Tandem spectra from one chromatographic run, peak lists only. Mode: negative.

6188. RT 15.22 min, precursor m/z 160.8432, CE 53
160.8430   100
122.1261   17
110.4842   18
83.3282   14
55.1604   12
50.1057   12

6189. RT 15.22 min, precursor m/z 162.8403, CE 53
162.8403   100
80.7184   21
66.1465   21
52.8652   20

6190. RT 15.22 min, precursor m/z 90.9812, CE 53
87.4449   98
54.0304   100

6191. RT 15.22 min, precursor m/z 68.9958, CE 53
61.3129   100

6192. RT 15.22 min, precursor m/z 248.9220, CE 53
148.4910   26
105.3516   23
99.9267   100
91.9929   37
79.1839   26
78.8433   22
70.4651   25
61.9885   31
60.4495   22
60.4084   23
54.4088   22
53.3911   21

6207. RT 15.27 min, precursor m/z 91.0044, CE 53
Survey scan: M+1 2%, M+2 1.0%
58.4357   91
56.6289   83
53.2416   100

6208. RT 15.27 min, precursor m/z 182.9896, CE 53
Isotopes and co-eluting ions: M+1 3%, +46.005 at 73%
112.9871   25
68.9958   100

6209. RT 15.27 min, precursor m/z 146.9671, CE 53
91.9912   2
61.9883   100

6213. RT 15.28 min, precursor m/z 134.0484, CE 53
134.0486   100
107.0375   50
90.0904   14
72.0176   17
53.9073   13

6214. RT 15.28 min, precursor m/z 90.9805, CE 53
85.0301   80
77.8201   82
70.3183   90
55.9978   100

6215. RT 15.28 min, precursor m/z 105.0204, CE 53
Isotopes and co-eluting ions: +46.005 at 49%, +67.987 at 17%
105.0204   26
63.9616   14
59.0138   100
56.0015   13

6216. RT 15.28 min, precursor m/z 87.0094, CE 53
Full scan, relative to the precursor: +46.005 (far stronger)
50.5460   100

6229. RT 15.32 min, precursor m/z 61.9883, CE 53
61.9883   100

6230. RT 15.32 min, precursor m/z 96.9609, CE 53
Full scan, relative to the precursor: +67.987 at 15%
96.9611   100
91.9919   1
79.9578   39
78.9595   11

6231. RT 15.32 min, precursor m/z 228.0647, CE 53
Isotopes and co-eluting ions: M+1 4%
149.6074   7
146.6602   8
78.9595   100
67.5032   7
60.0290   6
53.9351   8
50.1344   7

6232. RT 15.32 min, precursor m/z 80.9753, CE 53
66.1051   93
62.7547   100
60.5174   85
57.4227   82

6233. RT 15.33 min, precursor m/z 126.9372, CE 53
91.9918   13
89.4786   10
82.9465   100
63.8057   10

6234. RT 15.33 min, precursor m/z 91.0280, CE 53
72.1144   100
55.7546   79
53.7142   73

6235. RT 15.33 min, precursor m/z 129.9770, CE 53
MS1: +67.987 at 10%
116.8370   6
112.1807   6
92.5827   6
91.9902   10
88.3682   6
76.3350   7
61.9883   100
55.2554   6
52.4197   5
51.6301   6

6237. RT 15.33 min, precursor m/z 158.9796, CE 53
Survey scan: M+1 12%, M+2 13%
130.9853   68
102.9898   100
81.7139   26
79.9166   24
56.7700   30
55.6053   23

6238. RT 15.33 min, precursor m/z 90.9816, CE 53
85.6839   100
78.7835   94
72.9934   99
66.9167   91
62.4515   93
52.0355   88

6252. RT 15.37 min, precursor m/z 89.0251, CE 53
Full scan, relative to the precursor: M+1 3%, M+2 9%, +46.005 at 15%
89.0251   100
75.4414   2
71.0141   4
64.7290   2

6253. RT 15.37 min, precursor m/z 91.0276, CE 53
85.8712   88
82.0360   86
76.9720   81
74.8833   84
70.9551   84
69.9609   100
69.0631   76
68.9772   77
63.9990   71
60.0826   77
59.0727   94
51.9193   71
50.9454   97
50.0220   81

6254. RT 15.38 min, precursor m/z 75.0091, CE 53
75.0091   100
64.5712   10
54.5943   9

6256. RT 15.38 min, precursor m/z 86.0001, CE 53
86.0003   100
79.1328   24
70.6133   22
59.8019   23
52.6098   23

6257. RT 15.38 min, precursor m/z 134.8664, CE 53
134.8670   59
92.0262   100
89.0251   20
76.9384   6
66.0099   12
65.0225   6
65.0146   44
61.9494   5

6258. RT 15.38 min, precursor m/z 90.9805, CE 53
86.7426   86
82.0535   100
80.5542   73
80.1827   87
67.7905   85
64.6366   77
59.9854   72
50.1813   81

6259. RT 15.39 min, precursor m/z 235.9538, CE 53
155.8172   8
91.9911   19
77.9279   9
61.9884   100

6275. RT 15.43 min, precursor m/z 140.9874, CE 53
126.5745   100
95.5587   97
72.4736   96
66.7553   91
58.3332   92
57.0562   79
52.2993   82
51.2406   95

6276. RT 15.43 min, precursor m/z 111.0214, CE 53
111.0213   100
106.3478   45
91.9901   80
86.5677   48
82.2088   39
78.9597   87
57.2941   33

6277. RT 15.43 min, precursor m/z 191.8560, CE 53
163.8756   32
145.8647   46
67.2726   22
61.9886   100
52.7151   19

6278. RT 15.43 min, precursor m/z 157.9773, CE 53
140.0477   8
112.0531   26
91.9902   10
61.9884   100
51.0423   6

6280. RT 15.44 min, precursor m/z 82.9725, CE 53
64.6486   100
52.4638   83

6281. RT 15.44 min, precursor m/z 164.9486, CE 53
129.6696   56
122.0379   100
121.0560   54

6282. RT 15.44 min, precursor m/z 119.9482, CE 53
112.0408   11
91.9926   13
87.9556   15
61.9884   100

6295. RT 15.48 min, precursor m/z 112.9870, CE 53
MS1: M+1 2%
112.9872   5
68.9958   100

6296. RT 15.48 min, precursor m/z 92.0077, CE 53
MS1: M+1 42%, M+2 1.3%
76.7360   87
76.2891   85
63.6602   100
56.2925   76
53.4895   84
53.2349   80
50.2828   85

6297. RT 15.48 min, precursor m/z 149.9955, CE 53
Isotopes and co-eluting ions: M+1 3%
149.9962   100
106.0062   43
74.5354   36
63.8658   35
60.4197   35
60.3017   34

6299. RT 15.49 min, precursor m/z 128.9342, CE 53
104.9283   15
97.3407   18
90.6419   19
84.9437   100
76.6156   15
74.5769   19
68.2185   17
57.7850   16
54.0093   13
51.7848   14

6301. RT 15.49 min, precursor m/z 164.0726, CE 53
118.0726   100
99.9988   96
92.6031   98
59.5656   94
56.6256   78
55.3794   78
51.5282   83
50.4684   80

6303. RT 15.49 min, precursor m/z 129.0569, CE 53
106.0814   20
91.9906   46
84.9437   100
84.8872   20
59.0697   17

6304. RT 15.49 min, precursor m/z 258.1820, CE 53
91.9914   100
76.5345   45
55.5455   32
50.4008   34

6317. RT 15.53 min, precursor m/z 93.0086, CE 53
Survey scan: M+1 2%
73.0224   63
71.4211   65
65.0147   100
54.5343   66
51.7946   57

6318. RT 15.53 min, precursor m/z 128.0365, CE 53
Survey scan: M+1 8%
128.0368   100
118.0357   4
105.0038   4
91.9914   5

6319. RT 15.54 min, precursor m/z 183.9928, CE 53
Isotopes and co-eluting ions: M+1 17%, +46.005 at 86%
113.9906   18
91.9900   14
69.9993   41
68.9959   100

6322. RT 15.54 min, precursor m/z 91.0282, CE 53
85.0322   96
80.4082   94
78.9975   95
76.1201   92
68.6767   89
67.9551   88
54.2483   100
53.0965   89
51.3719   91

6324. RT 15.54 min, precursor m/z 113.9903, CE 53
91.9892   100
84.9951   79
80.0499   76
74.0384   73

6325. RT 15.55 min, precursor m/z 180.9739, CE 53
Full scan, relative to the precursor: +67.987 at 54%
146.5095   49
135.8311   51
135.6736   51
92.0260   100
91.8061   54
91.3670   45
78.9342   45
60.3485   42

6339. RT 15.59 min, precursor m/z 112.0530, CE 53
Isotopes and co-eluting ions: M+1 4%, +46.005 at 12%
112.0531   100
95.4878   4
91.9898   6
75.9011   3
56.6180   3

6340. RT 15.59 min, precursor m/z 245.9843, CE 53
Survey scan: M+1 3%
61.9883   100

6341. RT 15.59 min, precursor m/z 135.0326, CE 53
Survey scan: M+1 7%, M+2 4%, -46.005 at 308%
135.0325   85
92.0262   100
89.0251   25
66.0099   15
65.0146   36

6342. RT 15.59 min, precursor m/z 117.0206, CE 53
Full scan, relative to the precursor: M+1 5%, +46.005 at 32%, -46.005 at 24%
117.0208   19
78.0052   11
73.0297   100
65.5987   10
51.4537   9

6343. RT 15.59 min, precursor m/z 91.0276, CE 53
82.7439   89
71.0955   85
62.1013   97
59.6671   100
59.0126   99
54.5639   89
51.5368   80

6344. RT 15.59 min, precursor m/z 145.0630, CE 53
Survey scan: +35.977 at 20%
145.0632   98
96.5145   100
69.1921   94
60.3485   75

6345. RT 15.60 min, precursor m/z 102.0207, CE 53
94.9572   86
89.9628   100
74.6765   76
68.7615   80
68.5177   84
66.0474   80
60.1376   96
59.5249   74
55.3041   80
50.7669   77

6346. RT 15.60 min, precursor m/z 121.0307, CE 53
121.0310   100
66.8744   27
65.4387   29
53.7994   24

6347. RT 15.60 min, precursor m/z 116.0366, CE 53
92.1646   96
91.9907   100
77.3511   77
64.7982   71
63.2506   74
58.1677   78

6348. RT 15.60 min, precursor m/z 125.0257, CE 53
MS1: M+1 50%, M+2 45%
78.8836   45
75.3459   36
61.9884   100
60.5263   35

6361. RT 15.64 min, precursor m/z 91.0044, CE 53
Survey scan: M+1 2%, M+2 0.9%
65.4274   100
60.5195   88
59.8864   94

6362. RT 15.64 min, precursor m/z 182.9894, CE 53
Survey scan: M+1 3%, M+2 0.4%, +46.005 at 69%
112.9871   24
68.9959   100

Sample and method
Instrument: Thermo Q Exactive Orbitrap
Preparation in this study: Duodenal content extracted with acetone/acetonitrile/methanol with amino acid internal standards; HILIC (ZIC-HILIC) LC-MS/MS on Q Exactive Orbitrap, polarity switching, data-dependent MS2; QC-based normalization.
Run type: pooled QC
Sample: treatment group: Quality Control; material: Duodenum; chromatography: HILIC; Merck SeQuant ZIC-HILIC (150 x 2.1 mm, 5 µm); sample source: Quality Control
Dataset: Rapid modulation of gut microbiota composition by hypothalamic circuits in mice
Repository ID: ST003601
